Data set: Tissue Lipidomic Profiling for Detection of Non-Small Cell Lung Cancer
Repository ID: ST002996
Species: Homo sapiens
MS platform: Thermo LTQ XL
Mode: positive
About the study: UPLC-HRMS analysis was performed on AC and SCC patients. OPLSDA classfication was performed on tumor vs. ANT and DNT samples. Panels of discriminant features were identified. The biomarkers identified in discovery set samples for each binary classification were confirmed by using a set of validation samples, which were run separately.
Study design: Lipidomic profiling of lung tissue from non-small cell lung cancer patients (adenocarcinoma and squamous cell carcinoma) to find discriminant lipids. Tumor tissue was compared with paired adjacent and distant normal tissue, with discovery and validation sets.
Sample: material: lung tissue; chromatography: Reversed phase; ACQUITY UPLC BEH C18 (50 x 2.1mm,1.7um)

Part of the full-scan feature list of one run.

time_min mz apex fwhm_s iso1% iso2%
1.71 652.4982 1.5e6 6 - -
1.74 589.5666 6.7e6 13 37 -
1.74 611.3875 3.2e6 7 - -
1.74 532.4360 2.5e6 10 - -
1.74 562.4832 2.3e6 7 - -
1.74 398.4355 2.3e6 11 - -
1.74 698.4751 2.0e6 16 - -
1.74 608.4724 1.9e6 9 - -
1.74 529.5296 1.9e6 10 - -
1.74 1052.7655 1.7e6 7 - -
1.74 818.5163 1.5e6 30 - -
1.74 264.2682 1.4e6 11 - -
1.74 486.4152 1.2e6 13 - -
1.74 347.3155 1.1e6 10 - -
1.77 521.4200 6.7e6 11 33 -
1.77 637.4032 4.3e6 9 - -
1.77 340.3937 3.9e6 11 - -
1.77 857.5721 3.4e6 19 - -
1.77 964.7139 2.6e6 6 - -
1.77 539.4302 2.3e6 16 - -
1.77 291.2681 2.0e6 13 - -
1.77 686.4729 1.9e6 13 - -
1.77 1008.7387 1.9e6 10 51 -
1.77 642.4124 1.8e6 20 - -
1.77 746.4945 1.7e6 15 - -
1.77 646.4071 1.6e6 15 - -
1.81 469.3886 7.5e6 15 - -
1.81 270.2788 4.0e6 13 - -
1.81 858.5824 3.5e6 16 - -
1.81 717.5533 3.4e6 13 48 -
1.81 920.6861 2.4e6 10 57 -
1.81 422.3028 2.1e6 16 - -
1.81 491.3719 2.1e6 15 - -
1.81 494.3838 2.1e6 8 - -
1.81 535.3984 1.3e6 27 - -
1.81 1034.2041 1.2e6 7 - -
1.84 715.5379 5.9e6 15 50 -
1.84 366.2998 5.2e6 11 29 -
1.84 538.3864 5.1e6 13 34 -
1.84 947.6459 4.2e6 11 43 -
